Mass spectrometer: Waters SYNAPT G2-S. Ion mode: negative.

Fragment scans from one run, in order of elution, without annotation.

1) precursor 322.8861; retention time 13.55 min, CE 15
[99.9272,45]
[121.0224,39]
[127.8832,38]
[128.8889,33]
[130.9646,35]
[135.9999,39]
[144.8889,55]
[144.9074,33]
[151.9171,29]
[160.8997,45]
[167.8626,78]
[168.0088,78]
[175.9678,67]
[183.0062,41]
[183.8810,29]
[184.0387,61]
[197.0272,57]
[197.0540,51]
[208.8783,41]
[213.8677,94]
[214.8706,35]
[218.8718,67]
[219.8238,41]
[226.8110,49]
[236.8788,47]
[254.8530,100]
[257.1359,49]
[277.8572,71]

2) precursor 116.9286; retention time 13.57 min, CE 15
[79.8753,12]
[99.8755,9]
[99.9254,100]
[100.1159,6]
[100.9274,13]
[101.9927,5]
[116.9283,68]

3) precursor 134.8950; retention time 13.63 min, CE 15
[99.9259,40]
[99.9962,35]
[115.4515,31]
[134.8934,100]

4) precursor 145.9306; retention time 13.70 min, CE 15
[53.9216,100]
[59.8945,64]
[102.1097,93]
[124.9935,93]

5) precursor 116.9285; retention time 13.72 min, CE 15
[99.9246,89]
[101.9232,100]

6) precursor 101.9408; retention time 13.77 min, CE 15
[65.5479,49]
[78.6052,100]

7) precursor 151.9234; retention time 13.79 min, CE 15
[131.8979,100]
[136.9404,79]

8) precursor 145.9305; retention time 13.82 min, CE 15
[51.4194,45]
[56.9901,100]
[72.6392,90]
[103.1081,36]
[109.1825,47]

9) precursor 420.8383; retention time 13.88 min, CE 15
[102.9480,100]
[111.9804,43]
[128.8715,32]
[130.8875,31]
[146.9381,57]
[147.0891,19]
[148.8976,28]
[149.9083,54]
[150.9164,36]
[151.9201,22]
[151.9240,29]
[174.8799,94]
[190.9266,23]
[204.8525,85]
[206.8484,78]
[207.8518,20]
[218.8525,40]
[218.8699,48]
[219.8684,17]
[219.8814,20]
[219.9700,22]
[220.8274,18]
[220.8499,18]
[222.8466,98]
[239.9024,36]
[248.8443,19]
[266.8609,17]
[294.8314,31]

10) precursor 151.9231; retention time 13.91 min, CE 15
[73.7418,100]

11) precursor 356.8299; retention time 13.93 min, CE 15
[132.9042,14]
[148.8985,47]
[148.9022,47]
[149.9077,19]
[150.9138,47]
[166.9086,13]
[173.8902,13]
[174.0527,17]
[199.9401,20]
[203.8264,28]
[206.8504,100]
[206.9577,14]
[207.8455,18]
[207.8592,37]
[208.8530,12]
[208.8578,16]
[209.2655,15]
[210.8701,28]
[220.8289,19]
[221.8393,13]
[222.8433,41]
[225.0659,21]
[227.8819,27]
[244.8899,63]
[250.8381,27]
[281.7819,20]
[287.8253,14]
[295.8534,14]

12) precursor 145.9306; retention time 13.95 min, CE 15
[59.2295,100]
[70.9492,51]
[71.5573,63]
[80.2871,65]
[82.7288,54]
[119.8452,93]
[141.6679,44]

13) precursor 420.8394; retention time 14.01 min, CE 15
[73.1046,21]
[74.9535,21]
[102.9482,52]
[128.8730,91]
[146.9388,96]
[149.9058,47]
[151.9220,100]
[166.9092,24]
[174.8786,51]
[188.8389,18]
[190.9269,26]
[204.8592,42]
[205.8584,25]
[206.8497,88]
[213.0338,18]
[218.8697,32]
[219.8716,31]
[222.8661,27]
[227.8640,18]
[239.8973,24]
[245.8587,19]
[248.8451,34]
[250.8404,90]
[256.9789,18]
[261.8842,20]
[294.8297,44]
[297.7667,31]
[358.7869,18]

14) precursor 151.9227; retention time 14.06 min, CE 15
[131.8993,100]

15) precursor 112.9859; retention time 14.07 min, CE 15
[97.9296,100]
[99.9275,81]

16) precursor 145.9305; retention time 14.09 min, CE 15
[53.2577,26]
[105.2551,31]
[106.2496,14]
[134.9306,49]
[137.2734,27]
[143.1706,100]

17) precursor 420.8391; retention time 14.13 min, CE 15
[102.9483,20]
[132.9026,17]
[146.9359,20]
[149.9050,39]
[149.9124,24]
[150.9076,15]
[150.9156,19]
[151.9224,100]
[152.0541,26]
[152.9206,16]
[166.9117,16]
[174.8789,51]
[195.9126,35]
[206.8506,61]
[218.8658,36]
[222.8448,85]
[237.8970,20]
[247.8436,19]
[249.8206,16]
[250.8416,55]
[266.8593,16]
[267.8919,25]
[273.8412,27]
[294.8290,22]
[295.8159,18]
[308.8465,25]
[329.8695,16]
[362.8149,30]

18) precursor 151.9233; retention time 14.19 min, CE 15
[78.9578,100]

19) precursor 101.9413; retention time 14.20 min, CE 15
[101.0630,100]

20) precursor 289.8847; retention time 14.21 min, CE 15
[86.9760,22]
[88.9241,28]
[147.8921,100]
[153.8965,45]
[165.9022,27]
[167.8791,18]
[201.8930,22]
[208.8522,21]
[209.8551,18]
[209.8738,58]
[211.8665,50]
[226.8764,54]
[227.8463,38]
[227.8608,24]
[228.8704,22]
[229.8490,18]
[229.8728,18]
[245.8583,22]
[245.9426,41]

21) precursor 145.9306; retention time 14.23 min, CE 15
[82.2973,11]
[90.8599,20]
[94.0636,37]
[143.7098,100]

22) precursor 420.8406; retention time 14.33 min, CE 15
[74.9538,79]
[102.9510,83]
[130.8873,61]
[130.9670,27]
[144.8630,26]
[149.9069,54]
[151.9229,53]
[172.8638,32]
[174.8788,88]
[174.9540,32]
[182.8893,26]
[195.9114,37]
[196.0843,26]
[204.8524,40]
[206.8481,100]
[218.8289,41]
[218.8645,30]
[219.8860,26]
[225.8897,32]
[228.8924,24]
[239.9038,28]
[241.8830,28]
[248.8403,33]
[249.8501,26]
[262.8579,45]
[316.8249,42]
[333.8022,27]
[356.8199,33]

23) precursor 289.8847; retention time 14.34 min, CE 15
[112.9646,16]
[142.8874,18]
[145.8994,38]
[148.8922,16]
[150.8947,14]
[155.9463,36]
[166.8645,16]
[207.8580,43]
[208.8678,20]
[209.8702,100]
[211.8732,18]
[225.8503,16]
[225.8716,66]
[227.8849,65]
[245.8668,14]
[275.7879,29]

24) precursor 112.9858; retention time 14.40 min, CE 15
[62.7369,100]

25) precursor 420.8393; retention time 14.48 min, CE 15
[85.9456,28]
[102.9459,41]
[104.9687,18]
[146.9386,78]
[146.9601,34]
[149.9065,40]
[164.9121,30]
[172.9910,39]
[188.0086,14]
[195.9100,15]
[195.9151,21]
[202.8985,29]
[204.8548,60]
[206.8496,100]
[209.8697,33]
[218.8655,41]
[222.8483,28]
[229.8730,22]
[239.9003,16]
[240.9032,17]
[245.8599,40]
[248.8368,32]
[250.8376,15]
[250.8443,61]
[269.8813,29]
[287.8009,16]
[294.8365,16]
[375.9056,19]

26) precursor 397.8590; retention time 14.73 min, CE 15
[124.0268,31]
[162.8958,31]
[168.9086,40]
[169.8755,38]
[186.9975,38]
[207.8562,29]
[224.8274,62]
[227.8300,100]
[244.8413,35]
[245.8623,83]
[247.2354,38]
[267.8428,54]
[280.7946,50]
[288.8245,31]
[289.8154,69]
[330.8349,29]
[354.7693,48]

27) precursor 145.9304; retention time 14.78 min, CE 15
[102.9713,100]

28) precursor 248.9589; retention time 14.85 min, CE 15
[137.9120,100]
[168.8304,31]
[168.8633,31]
[186.8736,36]

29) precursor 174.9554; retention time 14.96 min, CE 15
[85.1006,66]
[94.0309,68]
[102.9704,100]
[123.1667,68]

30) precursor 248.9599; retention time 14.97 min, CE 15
[136.9174,72]
[136.9278,70]
[155.1072,35]
[167.8719,100]

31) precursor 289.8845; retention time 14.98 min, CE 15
[99.9246,14]
[136.9380,13]
[155.9529,25]
[163.9759,20]
[208.8676,68]
[209.8754,100]
[210.9953,11]
[225.8673,11]
[227.8507,28]
[227.8627,37]
[227.8853,22]
[229.8761,20]
[246.1090,15]
[267.2914,12]

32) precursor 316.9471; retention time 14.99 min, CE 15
[94.0359,18]
[112.9848,9]
[112.9878,22]
[131.1492,36]
[147.8925,35]
[180.9087,19]
[194.8773,18]
[208.8647,40]
[225.8642,17]
[226.8753,58]
[227.8874,14]
[228.8753,18]
[228.8910,100]
[229.8962,22]

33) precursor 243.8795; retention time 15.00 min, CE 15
[86.9782,70]
[146.9625,78]
[147.8962,100]
[148.0544,38]
[207.8566,92]
[208.8668,100]
[209.7794,65]
[225.8684,38]
[227.8455,78]
[227.8588,59]
[228.8568,73]
